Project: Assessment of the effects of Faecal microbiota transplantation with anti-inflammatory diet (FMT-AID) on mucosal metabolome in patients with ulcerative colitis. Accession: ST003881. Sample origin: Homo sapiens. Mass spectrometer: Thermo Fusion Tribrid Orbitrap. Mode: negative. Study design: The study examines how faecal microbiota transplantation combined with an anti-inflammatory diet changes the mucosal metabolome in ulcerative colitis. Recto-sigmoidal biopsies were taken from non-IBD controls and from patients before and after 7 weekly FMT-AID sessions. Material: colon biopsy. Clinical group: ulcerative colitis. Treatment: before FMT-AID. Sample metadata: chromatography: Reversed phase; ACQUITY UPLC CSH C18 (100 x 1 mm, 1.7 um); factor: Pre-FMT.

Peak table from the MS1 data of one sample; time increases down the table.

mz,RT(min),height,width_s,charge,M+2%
441.0079,2.65,6.9e3,11,-,-
480.0676,2.65,6.8e3,14,-,-
389.0029,2.68,2.7e4,27,-,-
370.9966,2.68,1.9e4,32,-,-
342.9972,2.68,1.4e4,43,-,-
437.9673,2.68,1.3e4,25,-,-
456.9903,2.68,1.0e4,27,-,-
123.9463,2.68,1.0e4,103,-,-
326.9719,2.68,9.2e3,21,-,-
450.9735,2.68,8.3e3,16,-,-
194.0459,2.68,6.3e3,16,-,-
72.9929,2.71,5.0e4,122,-,-
91.0129,2.71,4.7e4,9,-,-
88.0039,2.71,1.4e4,338,-,-
438.9852,2.71,1.0e4,20,-,-
208.9322,2.71,9.0e3,78,-,-
243.9471,2.71,8.7e3,80,-,-
167.0349,2.71,8.1e3,53,-,-
248.9606,2.74,5.4e4,53,-,-
76.0119,2.74,1.9e4,101,-,-
89.0334,2.74,1.7e4,30,-,-
161.8940,2.74,8.8e3,76,-,-
259.9339,2.74,6.8e3,28,-,-
166.0145,2.77,4.7e4,135,-,-
336.0604,2.77,2.7e4,32,-,-
418.0971,2.77,2.6e4,105,-,-
451.1208,2.77,1.7e4,21,-,-
232.9446,2.77,1.6e4,53,-,-
221.0304,2.77,8.7e3,99,-,-
171.1026,2.77,8.5e3,112,-,-
234.9774,2.77,8.3e3,62,-,-
208.9170,2.77,6.5e3,44,-,-
164.9570,2.80,6.6e4,114,-,-
198.9364,2.80,6.5e4,80,-,-
310.9312,2.80,5.6e4,78,-,-
273.0730,2.80,2.1e4,14,-,-
95.0249,2.80,9.2e3,71,-,-
227.0675,2.80,9.0e3,7,-,-
227.1290,2.80,9.0e3,119,-,-
232.9351,2.80,7.8e3,35,-,-
137.0355,2.80,7.4e3,39,-,-
75.0013,2.80,6.3e3,16,-,-
236.9296,2.83,2.5e4,101,-,-
241.8921,2.83,2.2e4,48,-,-
226.9276,2.83,2.2e4,87,-,-
186.9295,2.83,1.8e4,50,-,-
142.9137,2.83,1.6e4,32,-,-
402.1997,2.83,1.1e4,14,-,-
187.8888,2.83,9.0e3,90,-,-
254.9171,2.83,8.3e3,35,-,-
150.9828,2.83,8.0e3,34,-,-
142.9248,2.83,7.7e3,41,-,-
127.0035,2.83,7.1e3,39,-,-
205.0871,2.83,6.5e3,12,-,-
336.8909,2.83,6.5e3,27,-,-
238.9969,2.83,6.3e3,11,-,-
190.9284,2.86,7.4e4,76,-,-
157.9009,2.86,3.6e4,37,-,-
242.0106,2.86,2.4e4,20,-,-
316.9481,2.86,2.2e4,46,-,-
283.9028,2.86,2.2e4,78,-,-
209.9269,2.86,1.5e4,73,-,-
235.9446,2.86,1.3e4,12,-,-
118.9985,2.86,1.2e4,114,-,-
203.9364,2.86,1.0e4,73,-,-
309.8797,2.86,9.2e3,37,-,-
176.8748,2.86,9.0e3,18,-,-
437.8486,2.86,8.9e3,35,-,-
102.9332,2.86,8.2e3,11,-,-
152.0828,2.86,8.0e3,108,-,-
180.8996,2.86,8.0e3,25,-,-
196.9855,2.86,7.8e3,11,-,-
168.0302,2.86,7.4e3,59,-,-
197.9402,2.86,7.0e3,44,-,-
161.0818,2.86,7.0e3,35,-,-
196.8850,2.86,6.6e3,34,-,-
307.8562,2.86,6.4e3,32,-,-
158.0142,2.86,6.0e3,18,-,-
294.9151,2.86,5.6e3,20,-,-
192.9288,2.89,5.4e4,75,-,-
142.9961,2.89,3.1e4,110,-,-
174.0230,2.89,3.0e4,18,-,-
186.9037,2.89,2.8e4,34,-,-
98.9557,2.89,2.7e4,142,-,-
307.8907,2.89,2.5e4,71,-,-
281.9502,2.89,2.1e4,16,-,-
204.9667,2.89,1.6e4,112,-,-
148.9187,2.89,1.5e4,76,-,-
375.8781,2.89,1.4e4,39,-,-
142.9532,2.89,1.3e4,30,-,-
189.9315,2.89,1.3e4,90,-,-
299.9192,2.89,1.2e4,67,-,-
190.8884,2.89,1.1e4,122,-,-
178.8804,2.89,1.1e4,27,-,-
143.9329,2.89,1.0e4,71,-,-
291.8747,2.89,9.3e3,41,-,-
221.0820,2.89,8.8e3,208,-,-
132.8677,2.89,8.6e3,25,-,-
199.8812,2.89,7.7e3,14,-,-
433.8718,2.89,7.2e3,34,-,-
232.9319,2.89,7.1e3,9,-,-
139.0399,2.89,7.0e3,35,-,-
199.9363,2.89,5.6e3,18,-,-
91.0128,2.92,4.4e4,18,-,-
371.9011,2.92,2.5e4,71,-,-
241.8827,2.92,2.2e4,69,-,-
260.9164,2.92,1.9e4,73,-,-
155.8740,2.92,1.6e4,25,-,-
232.9148,2.92,1.2e4,80,-,-
119.9468,2.92,1.1e4,66,-,-
422.0877,2.92,1.0e4,48,-,-
102.9486,2.92,9.8e3,32,-,-
229.0831,2.92,9.4e3,21,-,-
116.9420,2.92,8.5e3,76,-,-
199.0976,2.92,8.3e3,117,-,-
294.9838,2.92,7.6e3,75,-,-
206.9677,2.92,7.5e3,43,-,-
240.0807,2.92,7.2e3,14,-,-
148.9389,2.92,6.9e3,14,-,-
508.8766,2.92,6.6e3,12,-,-
277.8770,2.92,6.3e3,18,-,-
286.9700,2.92,6.3e3,35,-,-
327.0101,2.92,6.0e3,18,-,-
229.1446,2.92,5.8e3,16,-,-
184.9856,2.95,6.1e4,131,-,-
133.0505,2.95,2.6e4,35,-,-
258.9162,2.95,1.6e4,46,-,-
219.9313,2.95,1.3e4,75,-,-
356.8308,2.95,1.0e4,62,-,-
143.9353,2.95,7.9e3,94,-,-
170.9414,2.95,7.3e3,37,-,-
309.8702,2.95,7.2e3,32,-,-
359.8526,2.95,6.6e3,21,-,-
312.0952,2.98,1.2e5,18,1,-
303.9137,2.98,4.9e4,71,-,-
225.8973,2.98,3.1e4,75,-,-
232.9981,2.98,2.2e4,12,-,-
247.9626,2.98,2.0e4,12,-,-
205.9327,2.98,1.2e4,75,-,-
446.9061,2.98,1.2e4,37,-,-
104.0207,2.98,1.1e4,83,-,-
300.9855,2.98,9.3e3,11,-,-
420.8413,2.98,9.2e3,35,-,-
320.8865,2.98,8.1e3,41,-,-
443.8657,2.98,8.0e3,28,-,-
424.8184,2.98,7.8e3,34,-,-
352.1141,2.98,6.7e3,34,-,-
171.0274,3.01,5.6e4,14,-,-
157.0118,3.01,4.4e4,90,-,-
365.8839,3.01,2.4e4,75,-,-
205.9359,3.01,2.3e4,80,-,-
248.9001,3.01,1.4e4,53,-,-
236.9275,3.01,1.2e4,140,-,-
329.0853,3.01,1.1e4,21,-,-
318.0767,3.01,1.1e4,16,-,-
196.9844,3.01,1.0e4,106,-,-
369.8611,3.01,9.9e3,69,-,-
228.1242,3.01,9.6e3,98,-,-
239.0151,3.01,9.1e3,7,-,-
116.9144,3.01,8.1e3,89,-,-
202.9158,3.01,7.6e3,20,-,-
285.0730,3.01,7.3e3,18,-,-
252.9035,3.01,6.9e3,28,-,-
112.9722,3.01,6.7e3,23,-,-
252.9164,3.01,6.6e3,16,-,-
333.8956,3.01,6.0e3,11,-,-
200.9333,3.01,5.5e3,18,-,-
90.9939,3.04,4.2e4,12,-,-
102.9567,3.04,3.9e4,89,-,-
129.9756,3.04,3.8e4,96,-,-
257.9137,3.04,3.1e4,73,-,-
303.0836,3.04,3.1e4,35,-,-
184.9159,3.04,3.1e4,96,-,-
378.9186,3.04,2.5e4,46,-,-
352.8538,3.04,2.1e4,71,-,-
261.8511,3.04,2.0e4,73,-,-
302.0662,3.04,2.0e4,21,-,-
275.9187,3.04,1.9e4,71,-,-
89.0149,3.04,1.5e4,174,-,-
248.9189,3.04,1.4e4,43,-,-
208.9346,3.04,1.3e4,80,-,-
384.9356,3.04,1.0e4,37,-,-
102.9332,3.04,1.0e4,14,-,-
154.9750,3.04,9.8e3,46,-,-
403.8786,3.04,9.2e3,59,-,-
196.9411,3.04,7.4e3,37,-,-
75.0014,3.04,6.5e3,23,-,-
325.0655,3.04,6.5e3,12,-,-
216.0337,3.07,4.4e4,14,-,-
304.9141,3.07,3.5e4,78,-,-
146.9385,3.07,3.4e4,75,-,-
226.9181,3.07,2.6e4,94,-,-
372.9015,3.07,1.9e4,69,-,-
275.8799,3.07,1.7e4,71,-,-
160.8926,3.07,1.4e4,130,-,-
291.8838,3.07,1.4e4,73,-,-
440.8891,3.07,1.2e4,35,-,-
359.8713,3.07,1.1e4,37,-,-
291.8652,3.07,1.0e4,41,-,-
328.9039,3.07,9.8e3,66,-,-
248.9096,3.07,9.5e3,53,-,-
326.9037,3.07,9.5e3,30,-,-
162.0488,3.07,9.4e3,44,-,-
421.8837,3.07,9.2e3,59,-,-
268.8686,3.07,7.7e3,28,-,-
169.0506,3.07,7.4e3,25,-,-
276.0210,3.07,7.2e3,20,-,-
247.9237,3.07,6.6e3,12,-,-
163.0611,3.07,6.1e3,12,-,-
132.0301,3.07,5.7e3,12,-,-
233.9469,3.09,1.4e4,75,-,-
203.9461,3.09,8.9e3,75,-,-
232.0286,3.09,8.8e3,11,-,-
251.9384,3.09,8.8e3,28,-,-
262.9119,3.09,8.7e3,35,-,-
240.9030,3.09,8.0e3,69,-,-
163.8973,3.09,7.5e3,34,-,-
300.9023,3.09,7.3e3,21,-,-
385.8679,3.09,7.2e3,32,-,-
194.0459,3.09,6.9e3,18,-,-
139.0157,3.09,6.7e3,14,-,-
266.9240,3.09,6.6e3,25,-,-
108.0453,3.09,5.8e3,20,-,-
154.9961,3.09,5.4e3,18,-,-
285.9087,3.12,1.2e5,75,-,-
164.9474,3.12,4.9e4,92,-,-
146.9232,3.12,2.9e4,55,-,-
246.8865,3.12,2.2e4,96,-,-
89.0338,3.12,1.4e4,21,-,-
163.9413,3.12,1.4e4,78,-,-
376.0864,3.12,1.0e4,82,-,-
309.8566,3.12,8.8e3,30,-,-
325.9013,3.12,8.6e3,37,-,-
283.9135,3.12,7.3e3,37,-,-
135.9019,3.12,6.0e3,28,-,-
239.9031,3.15,1.1e5,76,-,-
233.9309,3.15,3.9e4,78,-,-
162.8933,3.15,2.1e4,165,-,-
158.9409,3.15,1.2e4,251,-,-
116.9309,3.15,9.2e3,53,-,-
177.0212,3.15,7.7e3,32,-,-
174.0020,3.15,6.4e3,20,-,-
135.0297,3.18,8.4e4,115,-,-
179.9362,3.18,2.4e4,71,-,-
112.9991,3.18,2.3e4,43,-,-
257.0781,3.18,2.0e4,21,-,-
732.0441,3.18,9.9e3,14,-,-
664.0565,3.21,3.2e4,18,1,-
361.0908,3.21,2.7e4,16,-,-
197.9024,3.21,1.6e4,71,-,-
159.8938,3.21,1.4e4,158,-,-
306.0767,3.21,1.3e4,20,-,-
153.0191,3.21,1.2e4,154,-,-
237.9304,3.21,1.1e4,43,-,-
677.0910,3.21,1.1e4,12,-,-
237.0916,3.21,7.4e3,7,-,-
378.0809,3.21,6.7e3,7,-,-
147.0450,3.21,6.6e3,12,-,-
75.0156,3.21,5.5e3,11,-,-
67.9049,3.24,2.6e4,18,-,-
544.2375,3.24,1.8e4,20,-,-
190.0721,3.24,1.3e4,20,-,-
671.0739,3.24,1.2e4,16,-,-
228.9967,3.24,1.2e4,87,-,-
330.1309,3.24,8.5e3,12,-,-
112.0039,3.24,7.5e3,66,-,-
158.8930,3.24,7.4e3,44,-,-
171.9469,3.24,7.1e3,25,-,-
67.9055,3.24,6.7e3,11,-,-
655.1091,3.27,4.0e4,20,1,-
218.0671,3.27,3.9e4,20,-,-
649.0919,3.27,3.1e4,18,1,-
161.9356,3.27,2.7e4,119,-,-
194.9243,3.27,2.3e4,75,-,-
98.9489,3.27,7.5e3,11,-,-
184.8897,3.27,7.0e3,53,-,-
90.9081,3.27,6.3e3,46,-,-
451.1209,3.30,2.1e4,16,-,-
199.0724,3.30,1.6e4,21,-,-
123.0279,3.30,1.3e4,386,-,-
164.8954,3.30,9.0e3,76,-,-
125.0355,3.33,1.5e4,53,-,-
345.1418,3.33,1.3e4,20,-,-
231.0987,3.33,6.2e3,11,-,-
404.1789,3.36,6.1e4,18,1,-
207.0147,3.36,4.3e4,139,-,-
102.0195,3.36,1.4e4,428,-,-
264.1372,3.39,4.5e4,16,-,-
267.0642,3.39,2.2e4,9,-,-
267.1241,3.39,1.6e4,11,-,-
286.9085,3.39,8.9e3,59,-,-
118.0508,3.39,7.6e3,20,-,-
168.9906,3.39,5.5e3,14,-,-
219.0776,3.42,3.5e4,20,-,-
412.0426,3.42,1.3e4,12,-,-
387.0324,3.42,1.1e4,12,-,-
418.0596,3.42,1.1e4,12,-,-
188.8876,3.42,8.3e3,108,-,-
223.1188,3.42,8.2e3,20,-,-
137.0355,3.42,6.8e3,12,-,-
411.9961,3.45,1.1e5,12,-,-
397.0316,3.45,9.9e4,14,1,-
403.0486,3.45,8.8e4,14,1,-
268.0711,3.45,8.0e4,12,-,-
326.0566,3.45,6.2e4,11,-,-
350.0720,3.45,6.0e4,14,-,-
328.0901,3.45,5.7e4,12,-,-
365.0506,3.45,5.5e4,11,-,-
557.1365,3.45,5.4e4,11,1,-
365.0411,3.45,4.2e4,14,-,-
385.0095,3.45,3.5e4,12,-,-
550.1656,3.45,3.5e4,9,-,-
465.0190,3.45,3.1e4,14,-,-
461.9786,3.45,2.8e4,14,-,-
313.0792,3.45,2.7e4,11,-,-
366.9989,3.45,2.1e4,11,-,-
318.0613,3.45,2.0e4,12,-,-
357.1054,3.45,1.8e4,11,-,-
387.0230,3.45,1.7e4,12,-,-
343.0897,3.45,1.7e4,11,-,-
352.0512,3.45,1.6e4,11,-,-
625.1242,3.45,1.6e4,7,-,-
415.0044,3.45,1.4e4,16,-,-
345.0802,3.45,1.2e4,12,-,-
572.1473,3.45,1.1e4,7,-,-
66.7682,3.45,1.1e4,11,-,-
427.0071,3.45,1.1e4,12,-,-
136.8916,3.45,1.0e4,148,-,-
596.1711,3.45,1.0e4,7,-,-
272.9674,3.45,8.7e3,59,-,-
501.9658,3.45,8.6e3,11,-,-
127.0035,3.45,6.8e3,30,-,-
90.9939,3.48,4.1e4,39,-,-
267.0822,3.48,3.1e4,16,-,-
267.0253,3.48,2.5e4,9,-,-
471.0360,3.48,1.9e4,14,-,-
406.9916,3.48,1.5e4,16,-,-
327.0293,3.48,1.1e4,9,-,-
533.0065,3.48,1.1e4,44,-,-
393.0199,3.48,8.6e3,11,-,-
267.0598,3.48,8.5e3,11,-,-
541.9544,3.48,8.1e3,7,-,-
115.0206,3.48,6.6e3,18,-,-
383.1145,3.51,1.4e4,11,-,-
400.2568,3.51,8.2e3,23,-,-
240.8709,3.51,7.3e3,48,-,-
325.0444,3.51,6.8e3,21,-,-
183.0662,3.51,6.5e3,16,-,-
419.9882,3.54,1.4e4,41,-,-
162.9337,3.54,1.0e4,73,-,-
372.9740,3.54,9.8e3,55,-,-
159.1026,3.54,7.3e3,41,-,-
305.0182,3.57,1.2e5,105,1,-
91.0128,3.57,4.4e4,34,-,-
609.0758,3.57,3.9e4,21,1,-
290.1247,3.57,1.4e4,23,-,-
418.0300,3.57,1.2e4,57,-,-
201.0881,3.57,9.7e3,9,-,-
102.9486,3.57,6.4e3,27,-,-
304.0342,3.60,9.9e4,23,2,-
368.9995,3.60,4.8e4,119,-,-
547.1199,3.60,4.4e4,12,-,-
404.0150,3.60,3.0e4,41,-,-
418.9796,3.60,2.1e4,50,-,-
489.2317,3.60,1.9e4,11,-,-
101.9407,3.60,1.3e4,75,-,-
425.9970,3.60,1.3e4,39,-,-
440.9615,3.60,1.1e4,35,-,-
391.9005,3.60,1.1e4,37,-,-
168.0301,3.60,8.5e3,25,-,-
286.9699,3.60,7.3e3,7,-,-
194.0459,3.60,7.2e3,27,-,-
226.9661,3.60,6.9e3,57,-,-
177.0212,3.60,6.6e3,12,-,-
146.9658,3.63,9.6e4,69,-,-
273.0730,3.63,7.6e4,12,-,-
353.8961,3.63,3.0e4,25,-,-
227.0675,3.63,2.6e4,11,-,-
290.0632,3.63,2.1e4,14,-,-
410.0319,3.63,2.1e4,43,-,-
263.0442,3.63,1.8e4,11,-,-
360.9708,3.63,1.8e4,55,-,-
240.0515,3.63,1.5e4,41,-,-
229.8743,3.63,1.5e4,71,-,-
292.1404,3.63,1.4e4,27,-,-
322.8870,3.63,1.0e4,64,-,-
631.0578,3.63,9.2e3,12,-,-
446.9062,3.63,8.6e3,14,-,-
432.0138,3.63,8.0e3,9,-,-
201.1245,3.63,7.9e3,20,-,-
288.1204,3.63,7.8e3,7,-,-
237.0617,3.63,7.6e3,55,-,-
426.0224,3.63,7.1e3,35,-,-
433.8717,3.63,6.9e3,20,-,-
240.0807,3.63,6.6e3,43,-,-
203.9364,3.63,6.3e3,12,-,-
148.9389,3.63,5.2e3,11,-,-
145.9307,3.66,1.2e5,336,-,-
204.9424,3.66,1.9e4,73,-,-
300.1203,3.66,1.2e4,9,-,-
